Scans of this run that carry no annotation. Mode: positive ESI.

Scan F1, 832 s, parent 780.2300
745.0045 [1000]
504.9401 [327]
744.3956 [305]
507.0407 [290]
695.3986 [181]
430.9695 [177]
505.9492 [169]
280.9900 [159]
372.9043 [138]
447.0704 [135]
283.1028 [129]
356.9539 [127]
374.0290 [120]
355.0613 [116]
449.0724 [112]
433.0098 [104]
432.1328 [102]
522.9916 [93]
281.9554 [88]
448.1378 [88]
430.0726 [86]
503.9901 [81]
356.0423 [79]
721.4821 [78]
762.2574 [76]
446.0815 [69]
370.9892 [67]
357.9555 [59]
283.9398 [56]
299.0102 [54]
297.0782 [52]
375.0100 [51]
521.0134 [51]
300.9898 [49]
299.9403 [48]
359.0489 [48]

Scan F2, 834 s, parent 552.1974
355.0703 [1000]
223.0638 [435]
281.0514 [393]
266.9991 [188]
341.0184 [180]
299.0623 [155]
285.0106 [140]
221.0848 [131]
225.0433 [86]
359.0291 [85]
207.0333 [59]
371.1023 [50]
474.9682 [50]
450.0786 [43]
506.3844 [39]
302.1877 [38]
108.9262 [38]
396.6617 [38]
340.3565 [36]
148.9701 [34]
296.3044 [33]
193.0154 [33]
185.2079 [33]
117.0148 [32]
104.1075 [32]
120.0802 [32]
149.0458 [32]

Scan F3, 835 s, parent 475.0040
458.9733 [1000]
419.2401 [778]
460.0121 [642]
457.4307 [551]
418.0002 [339]
456.4447 [221]
414.3182 [183]
375.9739 [178]
328.2066 [140]
363.2160 [135]
465.8214 [106]
353.2974 [100]
123.0360 [94]
445.2491 [93]
387.2130 [93]
439.4650 [93]
430.1266 [88]
327.3907 [81]
416.4421 [76]
463.4226 [70]
309.3849 [66]
285.1832 [64]
400.9851 [63]
264.1870 [55]
283.2212 [55]
455.6986 [55]
428.3456 [55]
443.4025 [55]
290.7205 [53]
408.3297 [51]
345.1306 [51]
453.2632 [47]
348.7097 [46]
466.9471 [45]
295.2031 [44]
347.2769 [41]

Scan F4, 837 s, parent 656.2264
355.0703 [1000]
281.0512 [316]
266.9996 [180]
285.0103 [177]
341.0178 [169]
223.0639 [127]
299.0618 [115]
359.0280 [83]
221.0838 [83]
149.0446 [82]
225.0438 [42]
415.0347 [38]
147.0654 [36]
184.0732 [35]
207.0310 [33]
251.0935 [30]
585.3192 [27]
218.9466 [26]
183.0854 [25]
563.7918 [25]
313.9643 [25]
277.9308 [25]
604.6902 [24]
155.9637 [24]
259.0791 [24]
232.8705 [22]

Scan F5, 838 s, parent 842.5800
824.5738 [1000]
757.1711 [356]
783.5138 [288]
579.9101 [245]
782.5013 [227]
808.6169 [208]
825.4909 [197]
445.0994 [154]
662.4941 [148]
813.5201 [146]
723.2291 [143]
785.3712 [138]
708.3347 [137]
710.9517 [126]
184.1237 [117]
674.7996 [110]
702.7070 [109]
761.6782 [92]
504.5044 [90]
806.5734 [89]
625.2709 [87]
770.5623 [86]
701.9702 [85]
798.8646 [81]
758.0278 [78]
794.8448 [77]
512.3519 [72]
186.0864 [72]
704.1745 [69]
478.6940 [67]
576.7274 [62]
712.2117 [61]
716.0722 [61]
759.8272 [57]
664.3568 [54]
714.8489 [53]

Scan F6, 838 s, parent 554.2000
373.0335 [1000]
447.0210 [526]
371.0093 [345]
372.0329 [219]
446.1170 [136]
445.0710 [75]
357.0434 [67]
537.3015 [47]
221.1416 [43]
536.4045 [43]
496.3084 [28]
447.6579 [28]
223.1229 [27]
356.0333 [26]
238.9260 [24]
355.0652 [22]
240.2203 [21]

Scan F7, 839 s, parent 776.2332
355.0703 [1000]
341.0184 [431]
281.0515 [420]
223.0639 [224]
285.0100 [216]
266.9993 [203]
299.0619 [186]
359.0289 [156]
184.0736 [108]
149.0453 [99]
429.0902 [82]
225.0438 [71]
415.0381 [51]
147.0662 [46]
371.1013 [38]
207.0319 [37]
221.0847 [34]
344.9678 [25]
587.3721 [22]
687.7225 [22]
339.0415 [21]
384.4177 [21]
391.4385 [21]
182.1600 [20]
324.8891 [20]

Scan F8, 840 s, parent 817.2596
744.3519 [1000]
219.1096 [917]
688.2274 [391]
799.4716 [371]
632.1185 [341]
526.1503 [308]
576.1447 [226]
800.4581 [203]
183.9853 [169]
743.2971 [132]
203.0606 [119]
798.7407 [98]
308.2526 [51]
774.8540 [44]
745.0175 [39]
757.3455 [39]
786.3587 [38]
470.0732 [36]
580.3431 [36]
758.1738 [29]
697.4589 [28]
423.2314 [27]
734.5964 [27]
781.7772 [26]
548.4731 [24]
385.3147 [23]
783.4682 [21]

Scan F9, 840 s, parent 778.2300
743.0858 [1000]
505.0272 [512]
431.1143 [258]
742.2073 [224]
445.0224 [181]
447.0567 [177]
281.0781 [175]
373.0975 [165]
503.0190 [162]
371.0584 [156]
357.0594 [155]
429.0307 [151]
504.0178 [146]
355.0352 [132]
430.0111 [118]
356.0860 [118]
281.9941 [104]
372.0431 [89]
446.0911 [78]
521.0823 [72]
283.0020 [69]
296.9817 [55]
298.9126 [50]
341.0630 [37]
300.8801 [35]
391.0103 [32]
266.9636 [32]
761.4825 [31]
740.8812 [31]
519.9948 [31]
727.1244 [30]
390.1418 [26]
388.8663 [26]
760.4351 [25]
298.0998 [23]
342.9743 [23]

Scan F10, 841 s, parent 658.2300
595.0803 [1000]
357.0141 [525]
355.0915 [380]
594.3341 [293]
373.0493 [227]
356.0005 [193]
371.0309 [155]
372.0134 [145]
447.0305 [145]
579.0634 [108]
223.0718 [57]
445.0249 [56]
593.1100 [55]
446.0875 [35]
431.0287 [35]
224.9998 [34]
206.9244 [33]
641.4898 [31]
459.3116 [26]
224.1516 [25]
623.1996 [22]

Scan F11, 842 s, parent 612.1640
149.0450 [1000]
147.0658 [697]
400.9847 [510]
281.0512 [469]
355.0701 [445]
475.0033 [410]
223.0639 [288]
341.0173 [204]
299.0620 [203]
221.0848 [168]
458.9730 [109]
359.0286 [89]
418.9953 [84]
167.0553 [73]
225.0434 [66]
207.0325 [54]
239.0967 [41]
297.0821 [38]
266.9999 [33]
324.9916 [24]

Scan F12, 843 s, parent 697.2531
637.3173 [1000]
638.2987 [338]
679.3589 [226]
636.5256 [172]
609.0166 [81]
639.4315 [70]
611.7715 [62]
680.2935 [61]
599.3662 [56]
650.9005 [51]
612.5117 [45]
513.4161 [45]
678.5690 [38]
651.7761 [34]
607.9264 [34]
610.1609 [34]
533.6852 [32]
640.3384 [32]
604.3258 [28]
512.3663 [27]
309.2043 [27]
665.0389 [25]
519.5386 [25]
552.3234 [25]
345.1984 [23]
537.4430 [22]
494.2855 [22]
314.8182 [21]
177.0849 [20]

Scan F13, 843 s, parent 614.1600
149.0449 [1000]
147.0658 [603]
402.9830 [403]
477.0026 [384]
357.0672 [379]
281.0513 [361]
283.0490 [346]
223.0643 [335]
355.0685 [258]
151.0421 [226]
301.0581 [162]
282.0523 [159]
225.0576 [140]
299.0623 [137]
356.0685 [123]
401.9835 [116]
300.0622 [109]
400.9828 [108]
343.0141 [104]
476.0028 [90]
460.9697 [88]
224.0630 [81]
342.0241 [76]
341.0174 [71]
420.9906 [64]
150.0437 [63]
207.0336 [60]
325.0492 [57]
354.1468 [57]
559.5466 [53]
323.1500 [49]
207.2454 [49]
510.1300 [48]
326.9945 [48]
221.0867 [48]
286.1996 [44]

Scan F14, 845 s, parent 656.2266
355.0701 [1000]
281.0510 [370]
341.0184 [207]
285.0094 [175]
266.9992 [154]
223.0630 [134]
299.0620 [120]
359.0310 [84]
221.0843 [69]
251.0941 [54]
207.0343 [51]
225.0431 [50]
371.1014 [45]
149.0459 [39]
153.1084 [38]
233.1341 [34]
231.9666 [33]
618.0608 [29]
240.8141 [29]
269.7200 [28]
577.9937 [27]
177.8637 [27]
218.2174 [25]

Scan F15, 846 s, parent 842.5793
824.5007 [1000]
806.6426 [806]
783.4344 [711]
757.3780 [544]
800.3958 [415]
184.0424 [360]
742.5986 [304]
805.6960 [278]
825.5284 [260]
834.3542 [236]
491.4877 [219]
782.4907 [205]
797.3706 [196]
808.5576 [191]
814.8412 [180]
755.9365 [179]
609.3333 [172]
268.3262 [171]
811.5833 [166]
832.5499 [159]
571.4754 [154]
495.2615 [141]
812.8652 [136]
388.9853 [121]
604.3542 [116]
739.1509 [114]
815.5630 [106]
669.5132 [100]
810.7357 [97]
473.3282 [93]
662.3323 [85]
368.3198 [85]
477.4138 [83]
507.2571 [82]
328.1942 [78]
451.4884 [75]

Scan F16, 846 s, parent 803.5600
219.1746 [1000]
220.1780 [795]
184.0735 [421]
221.1809 [165]
185.0772 [46]
244.0449 [34]
423.2190 [34]
783.6499 [32]
327.7108 [31]
427.3831 [31]
377.4211 [31]
299.8620 [30]
568.8762 [30]
421.8577 [30]
93.8895 [27]

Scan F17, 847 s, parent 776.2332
355.0703 [1000]
341.0181 [369]
281.0510 [340]
184.0736 [215]
223.0642 [198]
285.0102 [174]
359.0291 [164]
266.9995 [153]
299.0618 [134]
149.0448 [117]
429.0913 [84]
225.0421 [49]
371.1003 [44]
758.4711 [37]
614.1472 [32]
385.2668 [32]
97.0627 [32]
391.1848 [30]
663.7559 [28]
404.4458 [28]
455.1588 [28]
407.8735 [28]
382.0992 [27]

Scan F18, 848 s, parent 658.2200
595.0273 [1000]
357.0635 [445]
355.0845 [210]
373.1015 [200]
356.0548 [150]
447.0634 [113]
371.1373 [95]
641.4266 [69]
222.9402 [65]
579.0527 [56]
459.2562 [48]
372.0805 [48]
640.5261 [44]
593.5858 [43]
446.1829 [39]
431.0419 [32]
637.4994 [31]
623.2642 [23]
225.1414 [22]
577.8149 [22]

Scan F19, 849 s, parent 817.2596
219.0911 [1000]
799.5528 [991]
744.4604 [693]
688.4958 [580]
576.2178 [472]
632.2921 [407]
526.2714 [345]
184.0809 [312]
800.4985 [298]
687.8008 [255]
743.7959 [196]
631.3260 [191]
798.5461 [142]
773.4230 [138]
757.5911 [128]
787.3923 [110]
397.0984 [96]
785.7961 [91]
731.6906 [81]
461.1137 [67]
564.3074 [64]
700.6313 [63]
804.4105 [63]
309.1520 [60]
574.5071 [58]
523.9454 [56]
754.5262 [55]
693.5667 [53]
781.4800 [52]
735.0111 [50]
486.2739 [48]
759.4433 [48]
783.7268 [47]
661.5563 [46]
264.9828 [46]
470.2271 [43]

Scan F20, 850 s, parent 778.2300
743.1005 [1000]
505.0247 [652]
742.4881 [382]
371.0112 [291]
280.9755 [262]
355.0759 [232]
430.9830 [232]
504.1001 [222]
447.0173 [220]
373.1101 [214]
503.0821 [179]
357.0508 [167]
430.0818 [162]
444.9860 [157]
428.9550 [154]
356.0304 [145]
521.0400 [134]
282.0324 [126]
283.0861 [119]
741.4230 [119]
372.0473 [114]
299.0458 [111]
446.2590 [106]
759.6182 [97]
297.0477 [89]
518.9900 [87]
520.1129 [70]
760.5602 [67]
653.4888 [54]
266.9716 [53]
343.0143 [47]
727.1943 [42]
717.5226 [42]
388.8878 [42]
341.0042 [38]
284.9616 [37]

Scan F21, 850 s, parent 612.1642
355.0703 [1000]
281.0514 [753]
223.0638 [690]
299.0620 [341]
225.0431 [133]
207.0330 [109]
149.0452 [99]
147.0658 [79]
266.9993 [76]
297.0835 [67]
285.0097 [58]
400.9817 [48]
341.0170 [36]
475.0045 [32]
221.0837 [22]

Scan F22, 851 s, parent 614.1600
357.0677 [1000]
223.0637 [778]
281.0511 [720]
355.0714 [584]
283.0484 [551]
225.0590 [354]
356.0713 [324]
301.0593 [303]
299.0602 [284]
282.0512 [250]
224.0641 [165]
300.0641 [151]
133.0855 [127]
147.0656 [104]
149.0456 [96]
266.9987 [89]
476.9976 [82]
402.9889 [72]
285.0096 [64]
174.2162 [63]
297.0785 [62]
348.6621 [61]
278.9883 [60]
97.0384 [58]
601.2639 [54]
214.0946 [53]
109.1052 [51]
216.8463 [50]
112.9576 [50]
187.0377 [50]

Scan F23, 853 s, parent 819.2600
801.4615 [1000]
184.0645 [571]
578.2529 [566]
734.1949 [463]
759.1969 [357]
633.3464 [269]
761.3917 [258]
760.0016 [253]
695.5526 [225]
407.3971 [217]
670.2005 [213]
634.1671 [179]
421.1903 [178]
737.5732 [174]
746.5822 [164]
760.6273 [156]
577.3059 [155]
493.5116 [150]
463.3538 [148]
690.1733 [147]
671.2267 [144]
632.2757 [140]
464.2017 [138]
557.5448 [137]
623.0729 [132]
731.5233 [131]
766.9034 [131]
570.8439 [128]
542.2628 [123]
650.5939 [121]
745.5539 [110]
769.3167 [106]
787.0497 [102]
711.4333 [100]
373.0993 [95]
744.5680 [86]

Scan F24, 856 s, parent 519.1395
281.0512 [1000]
299.0611 [448]
149.0454 [342]
147.0656 [269]
415.0372 [222]
341.0201 [163]
326.9663 [162]
344.9748 [150]
221.0852 [132]
503.9019 [117]
209.0782 [104]
359.0248 [98]
320.0056 [80]
387.2024 [78]
491.4166 [73]
151.0742 [68]
115.0580 [61]

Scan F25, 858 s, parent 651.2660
633.4116 [1000]
593.4140 [658]
563.1064 [564]
595.2689 [537]
566.2107 [527]
632.6177 [506]
634.4689 [357]
590.4864 [282]
547.2043 [274]
591.5126 [267]
465.2780 [253]
605.6145 [237]
592.6110 [211]
184.0585 [209]
520.3443 [204]
577.4540 [183]
447.3925 [157]
615.5127 [153]
569.3817 [145]
415.1058 [145]
621.3721 [143]
575.6006 [142]
485.4292 [139]
505.2945 [132]
503.3867 [122]
451.1791 [117]
589.3478 [117]
280.1535 [116]
441.7892 [111]
643.2298 [111]
545.2487 [111]
519.4638 [109]
567.0214 [109]
607.0828 [107]
136.8543 [107]
487.5225 [107]

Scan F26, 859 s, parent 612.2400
521.0568 [1000]
594.9731 [255]
519.9747 [136]
505.0148 [73]
281.0956 [72]
562.9703 [68]
297.0097 [68]
373.0587 [61]
354.9968 [42]
371.0738 [40]
578.9459 [34]
299.0203 [32]
553.3022 [21]
282.9602 [20]

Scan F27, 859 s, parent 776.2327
355.0702 [1000]
184.0736 [729]
281.0520 [448]
341.0186 [399]
359.0280 [194]
299.0631 [152]
285.0072 [149]
267.0000 [143]
223.0645 [141]
185.0774 [92]
429.0926 [90]
149.0450 [87]
207.0307 [76]
658.1708 [73]
563.6458 [66]
652.3928 [65]
236.8862 [65]
601.2532 [64]
96.8874 [63]
336.8610 [62]
465.8749 [62]
113.1045 [61]
103.1214 [54]
188.9336 [54]
431.8635 [53]
431.9082 [53]
296.1536 [52]
91.9641 [50]

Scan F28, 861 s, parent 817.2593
799.6772 [1000]
800.5233 [479]
632.2260 [424]
576.1438 [419]
183.9935 [353]
798.8373 [352]
688.1645 [299]
732.2578 [163]
759.6183 [147]
757.5073 [124]
219.0906 [111]
265.2234 [96]
756.6772 [81]
797.2630 [80]
731.2689 [78]
729.1578 [78]
341.1935 [74]
309.2083 [74]
774.2635 [65]
742.5521 [62]
720.0731 [60]
808.3358 [55]
758.4818 [54]
509.3101 [53]
463.1452 [52]
785.5290 [49]
744.5428 [47]
773.0645 [46]
619.2985 [46]
711.6387 [46]
692.4919 [43]
669.6097 [40]
716.6190 [40]
755.8183 [39]
698.6017 [38]
551.4392 [38]

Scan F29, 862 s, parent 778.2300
742.9377 [1000]
504.9985 [404]
503.0172 [190]
430.9706 [175]
280.9056 [166]
373.0379 [161]
503.9814 [151]
371.0854 [147]
428.9871 [144]
447.0520 [125]
521.0780 [120]
354.9855 [117]
356.9396 [112]
430.0529 [112]
445.0338 [107]
371.9793 [87]
446.1880 [75]
741.3821 [74]
283.0050 [71]
356.0600 [71]
281.9818 [65]
299.0678 [63]
297.0146 [58]
343.0016 [44]
298.0537 [44]
519.1649 [44]
726.3982 [42]
760.5140 [39]
266.9921 [35]
341.0033 [35]
761.3834 [32]
759.6212 [31]
720.3464 [25]
223.9697 [24]
715.2684 [23]
735.5549 [23]

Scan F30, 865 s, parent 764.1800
184.0736 [1000]
536.9692 [160]
149.0455 [52]
534.9737 [35]
147.0656 [35]
535.9802 [31]
462.9508 [28]
706.0161 [21]
522.1785 [21]
336.3220 [20]

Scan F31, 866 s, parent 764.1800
746.8203 [1000]
729.0146 [229]
656.9930 [200]
624.8641 [78]
713.0914 [75]
728.2811 [54]
656.2403 [49]
183.9626 [45]
745.0626 [45]
623.3986 [36]
747.5629 [32]
654.9708 [23]

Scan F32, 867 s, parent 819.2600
801.5823 [1000]
184.0126 [817]
733.7930 [523]
759.4360 [491]
800.7060 [318]
744.9979 [252]
758.2285 [241]
786.6754 [238]
697.0723 [195]
793.9116 [180]
629.4006 [179]
802.7265 [171]
789.5428 [171]
534.4443 [168]
561.2980 [159]
734.4442 [154]
721.0266 [152]
742.3494 [151]
760.4147 [148]
718.5301 [141]
521.0984 [140]
549.4432 [138]
576.3643 [136]
809.9262 [128]
375.1081 [127]
741.4645 [126]
756.7318 [124]
229.8174 [121]
177.9807 [116]
657.5184 [116]
523.3519 [115]
655.3840 [114]
268.2610 [111]
185.0424 [111]
559.3885 [109]
699.5432 [100]

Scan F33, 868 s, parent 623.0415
534.9705 [1000]
149.0451 [246]
147.0658 [177]
400.9849 [110]
460.9521 [60]
221.0848 [42]
281.0514 [27]

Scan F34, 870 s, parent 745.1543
727.3616 [1000]
655.1050 [386]
623.1084 [377]
711.1871 [350]
728.6304 [245]
685.5295 [239]
713.6398 [188]
659.8596 [92]
697.1439 [89]
684.5915 [81]
621.5742 [75]
686.4838 [71]
534.9744 [69]
184.2308 [66]
624.0817 [64]
710.4864 [64]
726.0469 [62]
609.0609 [60]
671.6829 [56]
565.1306 [53]
645.5274 [46]
736.2369 [46]
733.7267 [41]
639.0305 [41]
422.3549 [40]
667.5361 [40]
551.1199 [36]
418.3484 [36]
541.2839 [36]
626.4978 [36]
309.2708 [34]
687.4285 [34]
463.4923 [32]
689.2388 [31]
675.5369 [31]
353.3098 [30]

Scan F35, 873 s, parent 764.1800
746.8466 [1000]
728.9360 [311]
656.9898 [167]
745.2490 [80]
625.0065 [79]
713.0655 [64]
656.1592 [62]
623.3142 [52]
730.9648 [38]
698.9377 [36]
655.1212 [34]
747.6196 [33]
639.5652 [24]
184.0465 [21]

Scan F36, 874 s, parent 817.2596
184.0736 [1000]
133.0858 [92]
461.2072 [79]
537.5265 [79]
794.6702 [76]
594.6497 [70]
96.1089 [68]
241.9953 [68]
375.0899 [66]
742.5771 [64]
113.8956 [62]
739.1851 [61]
662.3966 [61]
126.0468 [61]
106.0411 [60]
189.7937 [59]
313.1319 [57]
96.9340 [54]
134.8751 [53]
486.3230 [51]

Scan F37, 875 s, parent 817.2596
799.6196 [1000]
800.6619 [432]
798.8303 [377]
183.9956 [323]
757.5584 [241]
785.5339 [175]
732.3692 [134]
341.1506 [114]
385.2499 [100]
756.6799 [94]
754.3939 [87]
767.1720 [87]
359.1677 [82]
741.3554 [76]
691.4709 [70]
784.5936 [67]
758.4448 [67]
714.1758 [66]
729.1522 [65]
716.4457 [65]
808.3906 [62]
325.1330 [56]
185.0258 [56]
505.3010 [56]
535.6191 [54]
461.2231 [51]
463.3291 [51]
429.3543 [48]
797.7473 [47]
397.4036 [46]
746.7047 [46]
772.9467 [46]
511.1356 [46]
715.7104 [45]
587.5662 [44]
771.5078 [44]

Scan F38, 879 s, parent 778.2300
743.1353 [1000]
505.0930 [457]
431.0136 [323]
521.1208 [259]
715.3637 [259]
742.4684 [253]
447.0858 [245]
760.4299 [223]
371.0128 [210]
281.0333 [205]
503.1181 [197]
373.1283 [184]
354.9783 [174]
445.0393 [153]
520.1761 [151]
357.0431 [149]
504.1500 [149]
430.0928 [135]
356.0074 [133]
429.0142 [133]
282.0235 [127]
371.9995 [120]
282.9957 [102]
741.3600 [97]
518.9905 [90]
184.0042 [88]
446.1378 [78]
693.3480 [70]
717.4153 [68]
759.6658 [66]
719.6881 [66]
595.1637 [65]
735.4759 [61]
761.5322 [59]
341.2926 [59]
266.9376 [55]

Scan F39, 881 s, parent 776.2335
184.0735 [1000]
355.0714 [247]
281.0519 [115]
341.0154 [97]
223.0639 [89]
407.1979 [82]
185.0783 [71]
345.2043 [61]
299.0628 [53]
578.2078 [45]
420.0444 [44]
588.9405 [44]
438.4766 [40]
412.9367 [39]
508.8615 [39]

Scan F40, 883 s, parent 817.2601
184.0737 [1000]
133.0858 [111]
104.1071 [65]
728.9323 [63]
564.7992 [62]
185.0778 [62]
779.1870 [59]
651.3164 [55]
348.8646 [55]
715.0978 [54]
295.1776 [53]
241.7521 [53]
120.8332 [53]
606.3416 [51]
594.4906 [50]
773.1426 [48]
681.3715 [46]
172.8465 [46]

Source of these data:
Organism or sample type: Homo sapiens
MS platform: LTQ Velos ETD
Sample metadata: clinical group: undiagnosed disease network participant (proband or relative); material: blood plasma; method: LC-MS/MS lipidomics, positive mode
Project: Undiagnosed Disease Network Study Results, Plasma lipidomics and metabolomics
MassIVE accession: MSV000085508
